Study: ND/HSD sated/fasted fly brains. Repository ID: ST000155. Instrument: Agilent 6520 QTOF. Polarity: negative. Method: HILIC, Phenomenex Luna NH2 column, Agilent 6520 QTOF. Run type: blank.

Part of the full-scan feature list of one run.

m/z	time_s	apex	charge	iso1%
204.913	881	5.8e2	-	-
220.887	882	8.8e2	-	-
208.070	882	6.7e2	-	-
156.988	883	1.1e3	-	-
138.939	883	9.9e2	-	-
346.877	883	6.6e2	-	-
318.887	883	6.0e2	-	-
217.002	885	1.2e3	-	-
370.871	885	8.7e2	-	-
196.903	885	7.4e2	-	-
171.138	886	9.8e2	-	-
325.019	887	9.9e2	-	-
270.929	888	1.2e3	-	-
115.076	888	7.2e2	-	-
150.946	888	6.9e2	-	-
794.005	888	5.1e2	-	-
294.890	890	9.1e2	-	-
193.055	890	6.3e2	-	-
268.898	891	5.9e2	-	-
230.861	891	5.8e2	-	-
192.954	892	9.6e2	-	-
196.903	893	1.1e3	-	-
327.015	893	6.6e2	-	-
137.936	894	6.7e2	-	-
194.902	894	6.6e2	-	-
290.909	896	5.6e2	-	-
150.940	898	6.8e2	-	-
196.907	899	1.0e3	-	-
330.900	899	8.0e2	-	-
268.900	899	7.4e2	-	-
365.891	899	5.4e2	-	-
253.018	900	6.4e2	-	-
983.993	901	7.9e2	-	-
186.973	901	7.6e2	-	-
254.960	901	6.6e2	-	-
199.167	901	5.6e2	-	-
230.913	901	5.5e2	-	-
325.017	902	9.6e2	-	-
248.868	902	7.5e2	-	-
235.178	902	5.6e2	-	-
138.939	903	1.0e3	-	-
249.031	903	7.7e2	-	-
289.908	903	6.3e2	-	-
412.819	903	6.1e2	-	-
176.930	903	6.0e2	-	-
1030.005	904	1.1e3	-	-
249.026	904	9.3e2	-	-
209.934	904	5.5e2	-	-
312.900	905	8.7e2	-	-
290.904	905	6.1e2	-	-
293.890	906	1.2e3	-	-
294.889	906	9.4e2	-	-
337.895	906	8.7e2	-	-
134.971	906	7.6e2	-	-
173.077	906	6.8e2	-	-
440.871	906	6.5e2	-	-
259.919	906	6.3e2	-	-
208.069	906	6.2e2	-	-
212.911	907	1.2e3	-	-
192.952	907	1.0e3	-	-
312.894	907	7.1e2	-	-
272.878	907	7.0e2	-	-
807.992	907	5.2e2	-	-
257.924	908	7.2e2	-	-
248.873	909	9.1e2	-	-
193.054	909	6.3e2	-	-
339.033	912	6.3e2	-	-
967.999	914	7.7e2	-	-
337.901	914	7.1e2	-	-
380.905	914	5.5e2	-	-
212.916	918	7.1e2	-	-
983.995	919	8.3e2	-	-
188.901	919	7.2e2	-	-
150.944	920	8.7e2	-	-
192.952	920	6.1e2	-	-
294.891	921	7.8e2	-	-
248.869	922	7.9e2	-	-
1030.011	923	9.8e2	-	-
312.901	923	7.1e2	-	-
308.838	926	7.7e2	-	-
330.900	927	6.4e2	-	-
192.956	928	7.1e2	-	-
209.936	928	5.1e2	-	-
1031.982	930	6.2e2	-	-
173.077	933	6.0e2	-	-
325.019	934	7.5e2	-	-
259.922	934	5.7e2	-	-
289.909	935	7.5e2	-	-
150.940	935	5.7e2	-	-
365.890	936	6.5e2	-	-
984.003	937	6.6e2	-	-
208.071	937	5.7e2	-	-
293.893	938	1.1e3	-	-
257.926	938	5.5e2	-	-
293.889	939	1.2e3	-	-
247.042	940	1.1e3	-	-
968.003	941	7.0e2	-	-
115.075	941	5.3e2	-	-
997.005	942	5.3e2	-	-
346.877	944	6.3e2	-	-
